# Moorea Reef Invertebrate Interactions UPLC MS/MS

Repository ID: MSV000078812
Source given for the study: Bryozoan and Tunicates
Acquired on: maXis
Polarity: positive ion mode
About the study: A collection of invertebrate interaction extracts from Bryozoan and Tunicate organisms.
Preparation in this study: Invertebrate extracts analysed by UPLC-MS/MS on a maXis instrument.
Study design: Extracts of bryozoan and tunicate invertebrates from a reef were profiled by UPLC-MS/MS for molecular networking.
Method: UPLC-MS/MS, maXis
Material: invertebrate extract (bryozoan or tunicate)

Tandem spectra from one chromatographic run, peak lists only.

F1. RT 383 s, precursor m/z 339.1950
45.0122 (31), 112.9900 (43), 130.0324 (30), 131.0003 (26), 133.1008 (36), 136.9278 (34), 136.9464 (31), 137.1071 (36), 145.0582 (43), 147.0750 (26), 158.0772 (30), 160.0362 (32), 165.0518 (37), 192.9475 (28), 194.9918 (30), 224.9182 (46), 230.2452 (30), 249.9057 (31), 255.1016 (46), 261.0670 (28), 266.2829 (24), 267.2835 (25), 276.0857 (39), 282.2769 (31), 286.1564 (40), 286.2998 (28), 287.8479 (33), 293.2077 (48), 294.3122 (33), 294.9540 (25), 296.0789 (33), 298.3489 (33), 299.1582 (100), 300.1587 (32), 310.8729 (42), 326.2394 (26)

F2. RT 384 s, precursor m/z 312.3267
97.0991 (17), 111.1140 (23), 125.0282 (15), 131.0048 (20), 135.1138 (22), 136.9320 (17), 146.0756 (31), 151.8382 (8), 152.9529 (18), 153.0291 (16), 154.9391 (19), 172.9451 (17), 174.8782 (16), 178.9575 (14), 180.9613 (14), 183.0220 (15), 184.0756 (23), 190.0135 (23), 191.1943 (15), 192.8452 (18), 196.8542 (22), 203.8698 (14), 206.8969 (21), 210.9302 (24), 210.9716 (37), 216.9782 (19), 220.9162 (16), 232.9419 (25), 237.9837 (18), 262.9116 (12), 276.9047 (31), 277.9691 (15), 294.3155 (34), 296.9178 (23), 310.3083 (12), 312.3248 (100)

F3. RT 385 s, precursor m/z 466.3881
98.9837 (4), 124.0250 (4), 139.0749 (4), 149.1299 (3), 151.9803 (4), 158.9711 (5), 168.0781 (3), 176.0137 (3), 184.0702 (5), 211.1498 (3), 215.0579 (5), 228.9702 (4), 238.1648 (3), 252.2725 (4), 275.2108 (4), 279.1775 (3), 280.3019 (4), 304.8285 (4), 310.9183 (4), 314.0510 (4), 320.2460 (3), 360.2366 (4), 365.1798 (4), 370.0611 (5), 388.1411 (3), 390.2639 (4), 400.2840 (4), 418.2692 (3), 419.1691 (6), 427.0113 (4), 430.0416 (4), 432.2883 (4), 433.7411 (4), 460.1917 (4), 464.3081 (3), 466.3853 (100)

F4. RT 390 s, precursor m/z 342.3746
46.9842 (13), 47.0565 (10), 105.0377 (15), 136.9307 (17), 144.0826 (21), 150.0910 (20), 154.9445 (14), 166.9199 (21), 172.1733 (17), 174.1858 (21), 183.1244 (20), 200.0935 (18), 202.2177 (14), 203.0137 (12), 209.1893 (17), 212.2352 (13), 227.0722 (13), 229.0245 (18), 230.2446 (64), 231.1333 (13), 232.0747 (21), 232.2505 (13), 239.0560 (20), 257.1388 (23), 268.2973 (15), 283.2636 (10), 285.1514 (19), 286.3097 (28), 287.3253 (12), 288.9288 (22), 293.1703 (12), 298.3249 (17), 321.2044 (12), 324.3705 (19), 326.3401 (17), 342.3721 (100)

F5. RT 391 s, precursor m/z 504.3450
81.8820 (12), 96.9052 (15), 98.9838 (14), 104.1091 (40), 146.9814 (25), 149.1325 (16), 164.9880 (12), 174.1794 (14), 176.9917 (27), 177.0100 (16), 191.9598 (14), 194.1097 (12), 194.9995 (26), 200.2009 (60), 201.2060 (16), 202.2064 (13), 203.1776 (14), 228.2291 (23), 272.9189 (13), 277.1178 (17), 303.1469 (16), 313.2762 (20), 357.2232 (15), 399.1709 (13), 413.2448 (23), 415.1828 (18), 421.8977 (18), 433.1933 (23), 433.2238 (14), 435.2215 (13), 443.2527 (64), 444.2522 (34), 445.2678 (100), 446.2693 (31), 464.3401 (18), 502.3746 (45)

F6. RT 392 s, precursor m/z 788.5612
86.0978 (21), 146.1142 (19), 146.9762 (25), 155.0114 (20), 184.0744 (72), 220.9341 (16), 249.1015 (17), 256.2657 (17), 267.1860 (20), 315.2896 (18), 339.6890 (24), 349.1494 (17), 387.2719 (17), 392.8539 (16), 405.2779 (20), 410.8788 (18), 421.2157 (17), 424.3893 (18), 430.3390 (20), 451.2924 (18), 458.1633 (28), 518.7344 (17), 520.3620 (16), 536.2709 (18), 557.2454 (20), 567.2573 (17), 593.8434 (23), 605.4858 (46), 611.5236 (20), 628.4456 (22), 729.4843 (58), 730.4859 (28), 731.4955 (30), 741.1764 (18), 769.2811 (16), 788.5580 (100)

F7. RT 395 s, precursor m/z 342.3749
52.0217 (15), 101.9342 (8), 118.9396 (11), 120.1007 (20), 121.0617 (14), 122.1056 (5), 140.9556 (11), 147.1137 (11), 152.9875 (11), 154.9001 (7), 154.9422 (12), 163.0801 (10), 174.1865 (26), 176.1433 (6), 202.2122 (7), 230.2429 (16), 231.2514 (23), 240.2275 (11), 246.0816 (4), 250.9415 (13), 252.2697 (11), 260.9420 (13), 264.2612 (16), 272.9487 (18), 286.3119 (26), 288.8851 (13), 305.8090 (7), 312.3253 (11), 313.3469 (18), 324.3277 (9), 324.3634 (11), 326.3439 (10), 330.0950 (13), 332.2559 (14), 334.0638 (10), 342.3728 (100)

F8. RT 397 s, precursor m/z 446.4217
118.0110 (43), 132.1003 (25), 154.9423 (29), 162.9584 (28), 167.0564 (25), 184.0721 (29), 200.1389 (27), 219.0200 (34), 227.0366 (32), 252.1878 (28), 257.1010 (26), 258.1545 (28), 261.1479 (25), 269.0983 (29), 278.9290 (28), 280.3093 (26), 284.2944 (28), 285.2459 (32), 285.2862 (31), 316.2126 (25), 322.0967 (25), 340.3565 (57), 342.0766 (33), 353.2763 (26), 359.8638 (28), 384.3804 (98), 401.2326 (28), 404.2142 (25), 419.1758 (30), 426.2086 (28), 428.8474 (25), 431.2438 (26), 437.2203 (32), 439.1939 (29), 444.3610 (25), 446.4170 (100)

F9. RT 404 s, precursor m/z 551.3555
91.0560 (16), 110.8544 (19), 177.1107 (14), 208.0030 (12), 243.0149 (13), 256.2609 (14), 257.2666 (13), 261.0255 (12), 263.1281 (12), 266.3221 (13), 285.0139 (13), 289.1353 (14), 298.9198 (12), 318.0861 (13), 341.1837 (13), 359.1809 (13), 359.2978 (14), 402.7796 (18), 403.7541 (13), 405.9552 (16), 409.2922 (16), 420.6855 (12), 421.3018 (16), 429.2255 (13), 437.1160 (12), 442.4800 (19), 442.5135 (14), 451.5125 (16), 459.5313 (13), 461.3665 (13), 475.8588 (13), 486.7806 (16), 511.0894 (13), 517.2410 (14), 532.3956 (12), 551.3506 (100)

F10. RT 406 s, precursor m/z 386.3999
109.1012 (21), 118.9223 (14), 140.9981 (15), 154.9447 (15), 163.0116 (15), 175.1522 (23), 179.1442 (15), 184.0705 (17), 200.9979 (15), 210.9653 (17), 212.2354 (22), 213.2450 (15), 225.0360 (15), 225.0986 (15), 237.8922 (21), 242.0609 (17), 243.0925 (18), 256.9095 (19), 257.0817 (16), 261.9777 (15), 273.1361 (17), 273.1624 (20), 274.2747 (17), 285.1829 (16), 311.1890 (29), 318.8635 (19), 324.3241 (49), 324.3618 (95), 325.3351 (16), 326.3727 (16), 331.2235 (17), 340.2468 (15), 356.3181 (26), 363.9273 (21), 370.3412 (23), 386.3976 (100)

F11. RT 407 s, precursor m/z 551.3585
86.0996 (7), 104.1042 (7), 142.9460 (6), 162.1163 (6), 184.0731 (13), 196.0738 (7), 209.1232 (6), 211.0836 (6), 220.9401 (6), 222.8986 (7), 226.9494 (6), 228.2336 (7), 235.1318 (5), 236.1496 (8), 254.0323 (7), 256.2558 (16), 256.7117 (6), 316.9978 (7), 335.2789 (6), 340.3567 (6), 342.3138 (6), 343.1990 (6), 372.1651 (6), 420.2530 (6), 438.2143 (6), 447.2496 (5), 463.0853 (5), 478.2368 (6), 479.2923 (6), 507.5100 (9), 509.0869 (6), 509.1763 (6), 521.2725 (6), 532.3959 (6), 549.2493 (6), 551.3539 (100)

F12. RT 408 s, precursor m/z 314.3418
104.1083 (41), 113.0577 (47), 114.9371 (16), 118.9157 (32), 128.9913 (41), 149.0135 (36), 157.1210 (49), 158.0998 (44), 165.0673 (50), 182.9873 (37), 186.2274 (34), 186.8957 (33), 201.0373 (26), 203.9411 (37), 210.9652 (34), 215.9166 (14), 216.8938 (63), 220.9076 (37), 224.9105 (29), 225.0448 (40), 227.1143 (27), 232.9210 (29), 239.1730 (44), 246.2189 (52), 258.9793 (16), 276.9061 (36), 278.0956 (49), 285.0172 (13), 285.2389 (39), 294.9338 (48), 296.3305 (59), 297.3331 (34), 312.2774 (39), 314.3408 (100)

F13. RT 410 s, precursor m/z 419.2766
94.0639 (6), 124.9994 (8), 132.1045 (9), 178.9444 (7), 180.9535 (7), 184.0704 (7), 192.0921 (8), 196.9186 (8), 204.1030 (9), 208.1234 (7), 213.9803 (8), 215.0202 (6), 219.1139 (7), 221.0880 (6), 251.1368 (6), 252.2664 (7), 255.1017 (6), 257.1155 (10), 259.0721 (7), 280.8386 (6), 284.2957 (8), 287.2376 (9), 293.1439 (9), 299.1982 (6), 303.1781 (6), 304.0862 (6), 308.2170 (8), 310.2071 (6), 317.1749 (6), 324.7217 (7), 327.3434 (6), 344.8739 (9), 363.1875 (10), 367.1936 (8), 399.1750 (6), 419.2735 (100)

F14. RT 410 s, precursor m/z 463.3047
86.9692 (4), 107.0491 (5), 133.1027 (5), 135.0885 (5), 147.0221 (6), 156.0706 (4), 162.9455 (5), 184.0769 (5), 189.1648 (5), 192.9615 (4), 197.1392 (5), 198.7623 (5), 199.0933 (6), 218.0700 (5), 235.1330 (6), 265.1225 (5), 270.9250 (6), 279.2709 (5), 290.1745 (6), 294.2442 (6), 294.3134 (19), 295.3179 (12), 306.2265 (4), 312.3240 (6), 313.3222 (6), 316.3290 (5), 326.8615 (5), 337.1637 (6), 338.1916 (4), 341.1767 (4), 397.1034 (6), 397.1708 (5), 397.2065 (5), 415.1921 (6), 417.2007 (6), 463.3009 (100)

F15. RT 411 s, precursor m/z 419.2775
68.9022 (8), 124.9995 (10), 147.1234 (11), 149.0233 (8), 155.0713 (9), 162.9481 (11), 168.9976 (9), 171.0646 (9), 180.1518 (12), 196.9773 (8), 224.0999 (8), 239.1022 (12), 246.0473 (9), 250.1355 (9), 258.8929 (11), 268.9479 (9), 269.0784 (12), 278.8922 (10), 284.2952 (15), 288.1519 (9), 292.1225 (11), 295.1559 (9), 298.7134 (10), 301.1763 (8), 316.8952 (11), 322.7892 (8), 331.2451 (12), 332.8688 (10), 341.1772 (8), 343.1972 (12), 352.3046 (8), 359.8521 (13), 363.2141 (11), 394.3299 (9), 413.2289 (10), 419.2741 (100)

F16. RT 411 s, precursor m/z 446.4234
109.0960 (24), 122.9863 (23), 154.9570 (19), 163.0420 (27), 184.0706 (20), 190.0878 (23), 208.0403 (21), 222.9343 (21), 225.0448 (21), 245.0094 (29), 252.1465 (18), 256.2594 (18), 258.0392 (21), 258.0935 (19), 263.1732 (20), 269.9503 (20), 284.2933 (42), 292.1973 (26), 302.1955 (21), 332.1833 (26), 335.0351 (18), 339.2348 (25), 339.3154 (20), 340.3531 (22), 341.3261 (20), 349.1719 (21), 350.2208 (21), 367.1823 (25), 384.3822 (100), 385.3889 (36), 406.1756 (20), 409.3042 (19), 422.8340 (19), 444.3334 (37), 444.3930 (25), 446.4204 (72)

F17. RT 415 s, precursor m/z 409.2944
104.1041 (58), 111.0805 (59), 124.0716 (53), 133.0847 (53), 141.0357 (79), 166.0601 (51), 182.0922 (55), 184.0712 (100), 195.1084 (58), 197.1278 (73), 201.1245 (60), 219.0872 (69), 219.1107 (52), 245.9628 (52), 263.2407 (55), 283.2969 (52), 285.1714 (50), 296.8768 (65), 305.1829 (53), 315.3707 (48), 318.2488 (49), 323.2143 (53), 342.1783 (48), 349.1827 (65), 350.8982 (60), 354.1059 (73), 365.3396 (49), 379.7427 (71), 383.9051 (56), 389.0861 (62), 396.2909 (51), 400.2721 (64), 400.7896 (52), 407.2316 (74), 407.2817 (51), 409.2968 (62)

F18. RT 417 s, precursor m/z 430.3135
123.1230 (32), 125.1351 (30), 131.0823 (34), 133.0962 (35), 150.0398 (47), 157.0436 (42), 202.0536 (30), 213.1256 (30), 226.9493 (30), 230.0943 (33), 252.1432 (32), 260.1616 (37), 267.1567 (39), 268.2078 (30), 270.2835 (38), 272.2063 (33), 279.3239 (32), 289.1790 (30), 302.1399 (35), 311.2929 (87), 317.2137 (37), 319.2077 (30), 362.1419 (32), 364.8647 (32), 373.8859 (40), 378.1979 (39), 382.8460 (32), 400.7938 (35), 408.3066 (41), 409.2810 (100), 409.7932 (61), 418.2940 (32), 421.3014 (30), 427.2335 (32), 428.3736 (49), 430.3125 (68)

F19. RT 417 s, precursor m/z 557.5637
99.1243 (23), 120.0919 (16), 133.0962 (15), 162.9505 (18), 173.0603 (15), 184.1729 (21), 203.1067 (14), 220.9311 (14), 233.1151 (16), 256.2604 (100), 257.2664 (39), 258.0422 (14), 259.0976 (17), 265.2454 (14), 267.0755 (16), 276.8662 (19), 277.1277 (16), 284.2925 (52), 285.2943 (45), 293.1655 (15), 306.1567 (17), 331.2376 (20), 341.1917 (14), 353.0999 (15), 389.6632 (16), 395.2267 (14), 402.9628 (15), 425.2256 (13), 461.7293 (17), 462.3321 (15), 478.3313 (14), 483.8314 (17), 501.2534 (17), 525.2827 (14), 546.6652 (18), 555.3488 (14)

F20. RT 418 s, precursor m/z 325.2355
95.0833 (70), 101.9462 (68), 112.8992 (70), 138.0497 (53), 149.1186 (87), 152.9556 (72), 157.1011 (66), 159.1118 (58), 179.0989 (79), 181.0955 (81), 184.1974 (28), 184.9946 (19), 186.2149 (100), 188.9926 (42), 208.0088 (98), 211.0260 (75), 224.9823 (32), 228.9766 (68), 241.9000 (62), 253.1520 (92), 256.2571 (100), 258.0457 (83), 258.8994 (79), 258.9379 (57), 277.8901 (34), 281.2756 (57), 292.0648 (70), 303.1264 (72), 307.2334 (79), 307.2787 (92)

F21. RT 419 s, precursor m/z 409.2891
92.9350 (50), 169.1011 (41), 182.1220 (44), 184.0676 (74), 198.2411 (42), 201.1586 (42), 204.0320 (47), 215.1078 (46), 218.9491 (47), 252.1623 (36), 266.9489 (51), 278.2747 (46), 282.2805 (36), 285.1919 (41), 292.2585 (42), 301.2040 (43), 302.2923 (41), 321.2153 (37), 324.1057 (42), 336.2048 (40), 337.9137 (37), 341.2307 (72), 343.1402 (40), 343.1934 (45), 344.1966 (50), 357.1407 (42), 358.1714 (38), 361.2004 (40), 379.7432 (45), 380.8796 (42), 387.2683 (41), 390.2723 (43), 391.2277 (47), 393.2407 (100), 398.1069 (39), 399.3023 (40)

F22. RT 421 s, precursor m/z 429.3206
95.0813 (10), 107.0881 (8), 135.0538 (10), 135.1185 (11), 144.0969 (9), 147.0341 (10), 150.0325 (9), 152.0320 (9), 152.1473 (11), 161.0696 (8), 162.9440 (9), 179.0162 (9), 185.1540 (10), 199.1675 (9), 221.1086 (8), 233.1304 (10), 246.0534 (8), 260.1392 (12), 264.3004 (10), 277.0615 (10), 280.1623 (11), 289.1656 (11), 296.1680 (8), 304.1902 (8), 311.2956 (43), 312.2902 (15), 313.2270 (9), 325.2451 (8), 340.2135 (12), 341.1723 (9), 342.1938 (8), 365.3664 (10), 385.1761 (9), 399.4054 (10), 427.3981 (8), 429.3171 (100)

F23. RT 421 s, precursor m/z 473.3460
102.0506 (12), 116.0699 (12), 123.0789 (11), 145.0990 (14), 173.1337 (13), 175.0231 (13), 180.9535 (14), 184.0704 (15), 193.1134 (15), 206.1397 (12), 207.0631 (11), 226.9553 (14), 235.0536 (13), 243.1263 (12), 244.1664 (11), 250.2581 (13), 252.1527 (14), 276.0527 (14), 284.2688 (14), 290.1303 (11), 341.1974 (13), 353.2795 (18), 364.2723 (12), 369.1437 (11), 370.8692 (12), 389.8635 (12), 391.1606 (15), 406.2917 (15), 407.2704 (17), 421.1831 (13), 433.3729 (21), 444.3267 (13), 449.1992 (13), 456.3047 (13), 471.3439 (18), 473.3407 (100)

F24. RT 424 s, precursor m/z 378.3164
104.1062 (28), 105.0717 (60), 107.0799 (30), 111.1162 (32), 134.0939 (32), 143.0744 (31), 145.0990 (33), 146.0974 (29), 147.1241 (35), 148.9212 (45), 156.1203 (31), 157.0989 (29), 161.1327 (30), 163.1521 (32), 169.1010 (33), 172.1077 (100), 185.0837 (34), 191.1725 (29), 196.0933 (33), 200.0767 (41), 202.9962 (36), 210.9793 (34), 215.1718 (35), 223.1481 (37), 233.9571 (38), 246.2344 (34), 249.0890 (33), 266.1921 (36), 282.8922 (30), 285.1548 (36), 294.2133 (38), 295.1914 (42), 296.2707 (31), 309.1815 (34), 354.8813 (30), 378.3153 (84)

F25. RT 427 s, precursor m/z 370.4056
100.0751 (10), 106.0615 (12), 112.9879 (12), 119.0870 (10), 123.1208 (14), 129.0703 (13), 131.0026 (9), 131.0823 (11), 135.0861 (13), 136.9325 (12), 153.0686 (12), 172.9557 (10), 184.0676 (10), 185.1296 (13), 199.0595 (11), 202.2112 (23), 221.0110 (11), 223.0916 (13), 257.2951 (14), 267.1665 (11), 283.9871 (9), 286.8803 (10), 295.0805 (10), 296.3323 (13), 305.2039 (9), 312.0242 (9), 312.2913 (12), 313.3079 (9), 315.3355 (11), 324.3275 (12), 337.2155 (12), 340.9806 (10), 347.1973 (11), 352.3977 (12), 368.1775 (10), 370.4062 (100)

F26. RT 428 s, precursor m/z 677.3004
104.1103 (47), 124.9394 (26), 135.1161 (28), 147.1450 (42), 150.0739 (47), 165.1208 (37), 176.1458 (27), 269.0946 (34), 280.1989 (26), 318.2100 (51), 325.2200 (45), 336.1571 (28), 349.1903 (28), 350.1722 (26), 352.2521 (33), 361.2682 (26), 363.2139 (26), 375.1292 (28), 377.3475 (39), 379.2740 (39), 388.2589 (26), 409.2838 (31), 469.2906 (29), 471.1279 (33), 493.4268 (31), 542.2799 (26), 553.7056 (32), 607.2274 (28), 614.3498 (29), 621.2266 (36), 624.1201 (34), 639.9156 (28), 646.2051 (33), 663.5305 (26), 664.2941 (26), 677.2986 (100)

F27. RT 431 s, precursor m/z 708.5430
117.9546 (6), 127.0715 (5), 132.9861 (4), 139.9984 (5), 141.1634 (6), 159.1142 (6), 162.0682 (5), 167.1102 (7), 170.8435 (5), 180.0834 (8), 184.0725 (100), 185.0769 (5), 186.0723 (4), 253.1106 (5), 332.1796 (5), 370.3944 (4), 379.1347 (5), 395.3415 (4), 402.7594 (5), 402.8033 (5), 403.2625 (5), 403.7579 (7), 430.6692 (5), 463.7489 (5), 477.3435 (5), 478.3087 (5), 483.1711 (7), 496.3362 (5), 558.3301 (6), 600.4097 (5), 622.0302 (5), 627.2745 (5), 631.3810 (6), 660.4551 (5), 667.4487 (5), 708.5379 (55)

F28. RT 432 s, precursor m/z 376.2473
91.0674 (40), 110.0162 (47), 113.8798 (35), 114.0348 (51), 126.1630 (48), 134.0986 (53), 136.1169 (60), 142.0582 (39), 143.0817 (45), 145.0967 (42), 146.0951 (41), 155.1032 (61), 157.0983 (42), 158.9939 (43), 163.1488 (43), 171.1134 (52), 179.0776 (54), 180.0931 (49), 182.1167 (48), 196.9969 (39), 229.0819 (53), 231.0882 (45), 240.0321 (51), 241.9093 (39), 264.1260 (35), 270.1693 (44), 286.8840 (39), 291.1698 (100), 309.1761 (73), 311.1749 (39), 312.1651 (36), 316.2124 (51), 329.2031 (43), 333.3409 (39), 356.9078 (45), 374.3018 (35)

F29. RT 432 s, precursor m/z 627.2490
147.1114 (27), 160.1044 (27), 168.1713 (32), 173.0945 (30), 184.0732 (40), 188.1159 (26), 191.1727 (29), 212.1253 (31), 226.9495 (35), 240.0752 (33), 251.1748 (27), 302.2198 (26), 305.7361 (28), 322.2715 (28), 332.1834 (31), 341.1767 (26), 348.2955 (32), 401.2642 (30), 442.3379 (34), 445.8545 (35), 476.2173 (29), 479.2186 (27), 489.1137 (26), 524.2308 (45), 525.2377 (31), 539.2525 (37), 540.2343 (73), 544.7985 (32), 548.1995 (27), 567.2175 (100), 568.2283 (43), 595.2310 (32), 600.2491 (27), 607.2232 (33), 609.2336 (33), 624.4193 (53)

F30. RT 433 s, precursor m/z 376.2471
99.0492 (35), 99.8764 (31), 104.1064 (30), 108.1137 (29), 119.9613 (33), 119.9831 (27), 140.0315 (27), 158.1049 (27), 159.1142 (31), 162.9330 (25), 181.9799 (29), 191.0325 (25), 203.1428 (32), 204.1004 (32), 211.1474 (39), 219.1819 (36), 221.1148 (27), 237.1321 (27), 239.0656 (27), 269.9113 (29), 273.8928 (34), 277.1447 (30), 287.2413 (25), 291.1816 (29), 292.1738 (26), 302.2960 (29), 304.8987 (30), 306.8849 (25), 309.1716 (100), 311.1891 (52), 312.3375 (25), 317.2284 (31), 327.1766 (28), 329.2105 (49), 341.1758 (30), 363.2865 (27)
